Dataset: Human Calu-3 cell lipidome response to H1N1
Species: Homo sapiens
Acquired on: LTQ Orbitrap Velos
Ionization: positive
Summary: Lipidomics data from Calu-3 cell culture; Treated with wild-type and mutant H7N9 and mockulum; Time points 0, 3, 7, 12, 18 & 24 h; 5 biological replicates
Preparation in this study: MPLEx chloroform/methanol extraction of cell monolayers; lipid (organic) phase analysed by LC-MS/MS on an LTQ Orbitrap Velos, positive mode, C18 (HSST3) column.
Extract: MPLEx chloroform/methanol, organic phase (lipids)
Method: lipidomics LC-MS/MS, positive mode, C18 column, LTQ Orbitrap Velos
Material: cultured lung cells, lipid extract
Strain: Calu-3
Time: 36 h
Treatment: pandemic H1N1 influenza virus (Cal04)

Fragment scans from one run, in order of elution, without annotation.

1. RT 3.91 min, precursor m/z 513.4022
* x=210.006, RelativeIntensity=0.04
* x=347.952, RelativeIntensity=0.08
* x=429.101, RelativeIntensity=0.06
* x=453.299, RelativeIntensity=0.06
* x=454.408, RelativeIntensity=0.25
* x=455.304, RelativeIntensity=1.00
* x=456.055, RelativeIntensity=0.06
* x=495.080, RelativeIntensity=0.10
* x=496.082, RelativeIntensity=0.08

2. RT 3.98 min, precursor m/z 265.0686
* x=206.148, RelativeIntensity=0.14
* x=207.081, RelativeIntensity=0.08
* x=209.111, RelativeIntensity=0.04
* x=219.075, RelativeIntensity=0.09
* x=221.038, RelativeIntensity=0.04
* x=229.059, RelativeIntensity=0.09
* x=247.099, RelativeIntensity=1.00

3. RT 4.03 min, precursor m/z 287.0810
* x=177.001, RelativeIntensity=1.00
* x=195.914, RelativeIntensity=0.13
* x=225.046, RelativeIntensity=0.05
* x=227.019, RelativeIntensity=0.50
* x=243.114, RelativeIntensity=0.09
* x=255.035, RelativeIntensity=0.65
* x=257.118, RelativeIntensity=0.17
* x=269.204, RelativeIntensity=0.20
* x=270.143, RelativeIntensity=0.06

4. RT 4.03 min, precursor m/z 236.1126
* x=138.128, RelativeIntensity=1.00
* x=159.065, RelativeIntensity=0.37

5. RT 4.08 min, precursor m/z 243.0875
* x=110.034, RelativeIntensity=0.21
* x=111.048, RelativeIntensity=0.09
* x=126.016, RelativeIntensity=0.08
* x=127.063, RelativeIntensity=0.16
* x=141.132, RelativeIntensity=0.23
* x=155.021, RelativeIntensity=0.14
* x=168.061, RelativeIntensity=0.33
* x=169.093, RelativeIntensity=0.11
* x=171.154, RelativeIntensity=0.09
* x=183.098, RelativeIntensity=0.21
* x=185.132, RelativeIntensity=0.14
* x=197.125, RelativeIntensity=0.10
* x=198.123, RelativeIntensity=0.27
* x=199.143, RelativeIntensity=0.14
* x=201.076, RelativeIntensity=0.09
* x=211.141, RelativeIntensity=0.16
* x=225.114, RelativeIntensity=1.00
* x=226.187, RelativeIntensity=0.33

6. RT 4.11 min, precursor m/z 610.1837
* x=149.045, RelativeIntensity=0.17
* x=167.055, RelativeIntensity=0.04
* x=221.084, RelativeIntensity=0.30
* x=239.094, RelativeIntensity=0.13
* x=281.050, RelativeIntensity=0.15
* x=285.009, RelativeIntensity=0.27
* x=299.061, RelativeIntensity=0.19
* x=344.977, RelativeIntensity=0.06
* x=355.070, RelativeIntensity=1.00
* x=400.984, RelativeIntensity=0.11
* x=415.036, RelativeIntensity=0.11
* x=418.995, RelativeIntensity=0.06

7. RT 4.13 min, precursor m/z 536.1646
* x=147.066, RelativeIntensity=0.04
* x=149.045, RelativeIntensity=0.61
* x=167.055, RelativeIntensity=0.13
* x=221.084, RelativeIntensity=0.12
* x=223.063, RelativeIntensity=0.10
* x=239.095, RelativeIntensity=0.05
* x=281.051, RelativeIntensity=0.79
* x=299.061, RelativeIntensity=1.00
* x=326.966, RelativeIntensity=0.05
* x=341.016, RelativeIntensity=0.09
* x=344.976, RelativeIntensity=0.23
* x=359.027, RelativeIntensity=0.14
* x=415.036, RelativeIntensity=0.48

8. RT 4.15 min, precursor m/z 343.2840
* x=117.963, RelativeIntensity=0.18
* x=123.042, RelativeIntensity=0.37
* x=128.953, RelativeIntensity=0.47
* x=144.913, RelativeIntensity=0.27
* x=164.183, RelativeIntensity=0.21
* x=164.921, RelativeIntensity=0.27
* x=181.082, RelativeIntensity=0.24
* x=210.050, RelativeIntensity=0.29
* x=229.103, RelativeIntensity=0.26
* x=240.232, RelativeIntensity=1.00
* x=255.121, RelativeIntensity=0.49
* x=314.027, RelativeIntensity=0.21

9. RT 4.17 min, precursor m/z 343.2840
* x=118.957, RelativeIntensity=0.60
* x=231.132, RelativeIntensity=0.85
* x=240.227, RelativeIntensity=0.69
* x=243.052, RelativeIntensity=0.84
* x=253.153, RelativeIntensity=0.15
* x=255.094, RelativeIntensity=0.35
* x=257.984, RelativeIntensity=0.20
* x=283.122, RelativeIntensity=0.24
* x=285.224, RelativeIntensity=0.31
* x=297.295, RelativeIntensity=0.18
* x=299.169, RelativeIntensity=0.23
* x=306.971, RelativeIntensity=0.14
* x=308.136, RelativeIntensity=0.16
* x=311.239, RelativeIntensity=0.26
* x=313.107, RelativeIntensity=0.24
* x=325.144, RelativeIntensity=1.00
* x=326.111, RelativeIntensity=0.43
* x=327.058, RelativeIntensity=0.18

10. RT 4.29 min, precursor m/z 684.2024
* x=128.953, RelativeIntensity=0.06
* x=149.045, RelativeIntensity=0.42
* x=167.055, RelativeIntensity=0.06
* x=209.011, RelativeIntensity=0.05
* x=221.084, RelativeIntensity=0.34
* x=225.043, RelativeIntensity=0.36
* x=239.095, RelativeIntensity=0.15
* x=267.001, RelativeIntensity=0.07
* x=281.051, RelativeIntensity=0.14
* x=285.010, RelativeIntensity=0.33
* x=299.061, RelativeIntensity=0.19
* x=313.259, RelativeIntensity=0.05
* x=341.017, RelativeIntensity=0.49
* x=355.070, RelativeIntensity=0.30
* x=359.028, RelativeIntensity=1.00
* x=400.986, RelativeIntensity=0.13
* x=418.993, RelativeIntensity=0.06
* x=563.481, RelativeIntensity=0.04

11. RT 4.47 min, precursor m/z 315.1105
* x=117.034, RelativeIntensity=0.18
* x=181.208, RelativeIntensity=0.07
* x=187.178, RelativeIntensity=0.13
* x=191.875, RelativeIntensity=0.07
* x=212.175, RelativeIntensity=0.06
* x=213.190, RelativeIntensity=0.06
* x=227.015, RelativeIntensity=0.15
* x=236.936, RelativeIntensity=0.08
* x=241.114, RelativeIntensity=0.06
* x=254.227, RelativeIntensity=0.07
* x=254.999, RelativeIntensity=0.34
* x=259.154, RelativeIntensity=0.07
* x=269.062, RelativeIntensity=0.37
* x=270.969, RelativeIntensity=0.21
* x=279.092, RelativeIntensity=0.09
* x=283.236, RelativeIntensity=0.15
* x=297.228, RelativeIntensity=1.00
* x=298.189, RelativeIntensity=0.15

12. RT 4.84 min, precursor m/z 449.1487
* x=364.015, RelativeIntensity=0.10
* x=389.188, RelativeIntensity=0.09
* x=391.135, RelativeIntensity=0.06
* x=393.117, RelativeIntensity=1.00
* x=431.083, RelativeIntensity=0.17
* x=432.101, RelativeIntensity=0.07

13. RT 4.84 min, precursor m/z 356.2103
* x=128.953, RelativeIntensity=0.06
* x=250.155, RelativeIntensity=0.78
* x=274.130, RelativeIntensity=0.04
* x=286.131, RelativeIntensity=0.85
* x=356.209, RelativeIntensity=1.00

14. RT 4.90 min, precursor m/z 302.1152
* x=166.087, RelativeIntensity=0.10
* x=170.102, RelativeIntensity=0.06
* x=203.119, RelativeIntensity=0.05
* x=217.013, RelativeIntensity=0.05
* x=226.215, RelativeIntensity=0.13
* x=233.182, RelativeIntensity=0.08
* x=239.120, RelativeIntensity=0.12
* x=240.063, RelativeIntensity=0.06
* x=242.260, RelativeIntensity=0.29
* x=243.117, RelativeIntensity=0.06
* x=244.161, RelativeIntensity=0.12
* x=246.091, RelativeIntensity=0.05
* x=260.930, RelativeIntensity=0.06
* x=266.028, RelativeIntensity=0.07
* x=267.176, RelativeIntensity=0.18
* x=270.077, RelativeIntensity=0.21
* x=284.222, RelativeIntensity=1.00
* x=285.146, RelativeIntensity=0.69

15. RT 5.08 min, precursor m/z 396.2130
* x=285.069, RelativeIntensity=0.10
* x=298.043, RelativeIntensity=0.08
* x=311.025, RelativeIntensity=0.38
* x=319.332, RelativeIntensity=0.10
* x=320.126, RelativeIntensity=0.08
* x=332.177, RelativeIntensity=0.08
* x=334.181, RelativeIntensity=0.08
* x=336.236, RelativeIntensity=0.14
* x=337.211, RelativeIntensity=0.12
* x=350.365, RelativeIntensity=0.09
* x=351.251, RelativeIntensity=0.10
* x=352.162, RelativeIntensity=0.19
* x=354.960, RelativeIntensity=0.07
* x=357.795, RelativeIntensity=0.09
* x=361.240, RelativeIntensity=0.17
* x=364.255, RelativeIntensity=0.24
* x=378.164, RelativeIntensity=0.72
* x=379.261, RelativeIntensity=1.00

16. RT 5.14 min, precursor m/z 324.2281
* x=185.958, RelativeIntensity=0.09
* x=210.098, RelativeIntensity=0.22
* x=212.095, RelativeIntensity=0.67
* x=254.114, RelativeIntensity=1.00
* x=256.131, RelativeIntensity=0.22
* x=280.184, RelativeIntensity=0.11
* x=306.248, RelativeIntensity=0.10

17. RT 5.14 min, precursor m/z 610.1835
* x=149.045, RelativeIntensity=0.18
* x=167.055, RelativeIntensity=0.04
* x=221.084, RelativeIntensity=0.27
* x=239.094, RelativeIntensity=0.12
* x=281.051, RelativeIntensity=0.13
* x=285.009, RelativeIntensity=0.27
* x=299.061, RelativeIntensity=0.17
* x=344.976, RelativeIntensity=0.04
* x=355.070, RelativeIntensity=1.00
* x=400.983, RelativeIntensity=0.11
* x=415.035, RelativeIntensity=0.08
* x=418.995, RelativeIntensity=0.07

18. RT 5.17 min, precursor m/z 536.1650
* x=149.045, RelativeIntensity=0.61
* x=167.055, RelativeIntensity=0.14
* x=221.084, RelativeIntensity=0.13
* x=223.063, RelativeIntensity=0.11
* x=239.093, RelativeIntensity=0.06
* x=281.050, RelativeIntensity=0.80
* x=299.061, RelativeIntensity=1.00
* x=326.965, RelativeIntensity=0.05
* x=341.017, RelativeIntensity=0.10
* x=344.975, RelativeIntensity=0.24
* x=359.028, RelativeIntensity=0.16
* x=415.036, RelativeIntensity=0.50

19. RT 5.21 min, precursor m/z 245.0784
* x=93.032, RelativeIntensity=0.01
* x=111.044, RelativeIntensity=0.04
* x=128.953, RelativeIntensity=0.21
* x=149.131, RelativeIntensity=0.02
* x=159.893, RelativeIntensity=0.02
* x=186.910, RelativeIntensity=0.03
* x=203.104, RelativeIntensity=0.02
* x=217.041, RelativeIntensity=0.08
* x=245.078, RelativeIntensity=1.00

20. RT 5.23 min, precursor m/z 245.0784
* x=123.147, RelativeIntensity=0.21
* x=135.089, RelativeIntensity=0.16
* x=159.056, RelativeIntensity=0.17
* x=161.113, RelativeIntensity=0.13
* x=168.178, RelativeIntensity=0.13
* x=169.128, RelativeIntensity=0.21
* x=173.122, RelativeIntensity=0.13
* x=175.068, RelativeIntensity=0.11
* x=177.063, RelativeIntensity=0.13
* x=185.119, RelativeIntensity=0.21
* x=189.111, RelativeIntensity=0.16
* x=203.247, RelativeIntensity=0.38
* x=213.050, RelativeIntensity=0.65
* x=215.115, RelativeIntensity=0.22
* x=217.131, RelativeIntensity=0.32
* x=226.095, RelativeIntensity=0.14
* x=226.958, RelativeIntensity=1.00
* x=228.012, RelativeIntensity=0.25

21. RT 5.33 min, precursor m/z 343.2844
* x=113.154, RelativeIntensity=0.06
* x=118.982, RelativeIntensity=0.27
* x=193.042, RelativeIntensity=0.10
* x=231.168, RelativeIntensity=1.00
* x=240.172, RelativeIntensity=0.36
* x=243.129, RelativeIntensity=0.45
* x=255.192, RelativeIntensity=0.08
* x=258.050, RelativeIntensity=0.06
* x=270.222, RelativeIntensity=0.06
* x=273.090, RelativeIntensity=0.06
* x=282.969, RelativeIntensity=0.16
* x=285.050, RelativeIntensity=0.06
* x=299.044, RelativeIntensity=0.10
* x=301.107, RelativeIntensity=0.08
* x=308.101, RelativeIntensity=0.06
* x=311.256, RelativeIntensity=0.09
* x=325.123, RelativeIntensity=0.56
* x=326.044, RelativeIntensity=0.15

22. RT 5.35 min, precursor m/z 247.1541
* x=113.051, RelativeIntensity=0.22
* x=124.111, RelativeIntensity=0.14
* x=125.017, RelativeIntensity=0.09
* x=131.085, RelativeIntensity=0.62
* x=173.222, RelativeIntensity=0.12
* x=179.095, RelativeIntensity=0.05
* x=189.138, RelativeIntensity=0.37
* x=191.095, RelativeIntensity=0.04
* x=201.132, RelativeIntensity=0.07
* x=205.115, RelativeIntensity=0.12
* x=211.155, RelativeIntensity=0.13
* x=215.118, RelativeIntensity=0.09
* x=219.240, RelativeIntensity=0.07
* x=229.132, RelativeIntensity=1.00
* x=230.192, RelativeIntensity=0.10

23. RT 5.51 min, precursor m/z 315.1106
* x=117.128, RelativeIntensity=0.47
* x=142.153, RelativeIntensity=0.07
* x=179.156, RelativeIntensity=0.15
* x=203.012, RelativeIntensity=0.12
* x=212.204, RelativeIntensity=0.15
* x=219.045, RelativeIntensity=0.06
* x=227.176, RelativeIntensity=0.06
* x=243.210, RelativeIntensity=0.11
* x=251.056, RelativeIntensity=0.12
* x=257.121, RelativeIntensity=0.07
* x=259.173, RelativeIntensity=0.06
* x=265.793, RelativeIntensity=0.10
* x=269.118, RelativeIntensity=0.21
* x=279.195, RelativeIntensity=0.09
* x=283.146, RelativeIntensity=0.12
* x=284.197, RelativeIntensity=0.08
* x=297.231, RelativeIntensity=1.00
* x=298.187, RelativeIntensity=0.50

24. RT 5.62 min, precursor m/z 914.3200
* x=444.183, RelativeIntensity=0.25
* x=710.736, RelativeIntensity=0.20
* x=727.143, RelativeIntensity=0.20
* x=733.266, RelativeIntensity=0.22
* x=750.473, RelativeIntensity=0.20
* x=769.481, RelativeIntensity=0.19
* x=770.443, RelativeIntensity=0.26
* x=787.054, RelativeIntensity=0.22
* x=827.651, RelativeIntensity=0.20
* x=829.238, RelativeIntensity=0.78
* x=856.509, RelativeIntensity=0.56
* x=861.478, RelativeIntensity=0.23
* x=870.153, RelativeIntensity=0.22
* x=871.741, RelativeIntensity=0.57
* x=882.868, RelativeIntensity=0.51
* x=896.266, RelativeIntensity=1.00
* x=899.049, RelativeIntensity=0.29
* x=914.322, RelativeIntensity=0.81

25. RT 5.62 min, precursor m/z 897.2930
* x=102.116, RelativeIntensity=0.07
* x=117.952, RelativeIntensity=0.06
* x=131.962, RelativeIntensity=0.06
* x=135.176, RelativeIntensity=0.06
* x=152.071, RelativeIntensity=0.05
* x=222.980, RelativeIntensity=0.07
* x=285.977, RelativeIntensity=0.07
* x=289.710, RelativeIntensity=0.07
* x=306.719, RelativeIntensity=0.07
* x=337.023, RelativeIntensity=0.51
* x=393.085, RelativeIntensity=1.00
* x=493.110, RelativeIntensity=0.12
* x=633.035, RelativeIntensity=0.07
* x=643.232, RelativeIntensity=0.07
* x=875.184, RelativeIntensity=0.08

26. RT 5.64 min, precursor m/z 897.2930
* x=337.256, RelativeIntensity=0.18
* x=393.161, RelativeIntensity=0.92
* x=449.129, RelativeIntensity=1.00
* x=464.245, RelativeIntensity=0.12
* x=675.053, RelativeIntensity=0.16
* x=777.972, RelativeIntensity=0.12
* x=795.016, RelativeIntensity=0.11
* x=809.399, RelativeIntensity=0.27
* x=810.344, RelativeIntensity=0.23
* x=811.797, RelativeIntensity=0.30
* x=812.633, RelativeIntensity=0.12
* x=841.296, RelativeIntensity=0.22
* x=852.661, RelativeIntensity=0.32
* x=861.121, RelativeIntensity=0.14
* x=867.543, RelativeIntensity=0.10
* x=878.586, RelativeIntensity=0.16
* x=879.510, RelativeIntensity=0.17
* x=880.548, RelativeIntensity=0.19

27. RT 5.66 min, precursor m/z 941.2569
* x=493.133, RelativeIntensity=1.00
* x=494.104, RelativeIntensity=0.06
* x=854.393, RelativeIntensity=0.06
* x=856.476, RelativeIntensity=0.17
* x=883.525, RelativeIntensity=0.05
* x=909.539, RelativeIntensity=0.07
* x=923.638, RelativeIntensity=0.08
* x=924.517, RelativeIntensity=0.07

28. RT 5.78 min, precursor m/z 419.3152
* x=127.071, RelativeIntensity=0.52
* x=149.043, RelativeIntensity=0.16
* x=275.076, RelativeIntensity=1.00
* x=293.189, RelativeIntensity=0.39
* x=359.101, RelativeIntensity=0.06
* x=361.119, RelativeIntensity=0.05
* x=383.204, RelativeIntensity=0.05
* x=384.166, RelativeIntensity=0.11
* x=387.250, RelativeIntensity=0.05
* x=401.234, RelativeIntensity=0.23
* x=402.272, RelativeIntensity=0.08

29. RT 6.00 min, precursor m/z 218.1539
* x=96.086, RelativeIntensity=0.22
* x=105.138, RelativeIntensity=0.12
* x=140.972, RelativeIntensity=0.07
* x=145.082, RelativeIntensity=0.14
* x=147.073, RelativeIntensity=0.07
* x=156.104, RelativeIntensity=0.11
* x=158.061, RelativeIntensity=0.13
* x=159.098, RelativeIntensity=0.25
* x=159.970, RelativeIntensity=0.23
* x=174.013, RelativeIntensity=0.40
* x=186.027, RelativeIntensity=0.15
* x=187.012, RelativeIntensity=0.15
* x=189.099, RelativeIntensity=0.09
* x=190.157, RelativeIntensity=0.11
* x=200.158, RelativeIntensity=1.00
* x=201.082, RelativeIntensity=0.14
* x=203.034, RelativeIntensity=0.09
* x=218.155, RelativeIntensity=0.49

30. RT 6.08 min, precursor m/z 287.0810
* x=176.994, RelativeIntensity=1.00
* x=217.070, RelativeIntensity=0.30
* x=222.759, RelativeIntensity=0.05
* x=227.070, RelativeIntensity=0.05
* x=259.094, RelativeIntensity=0.06
* x=269.028, RelativeIntensity=0.26
* x=270.143, RelativeIntensity=0.08
* x=270.975, RelativeIntensity=0.09
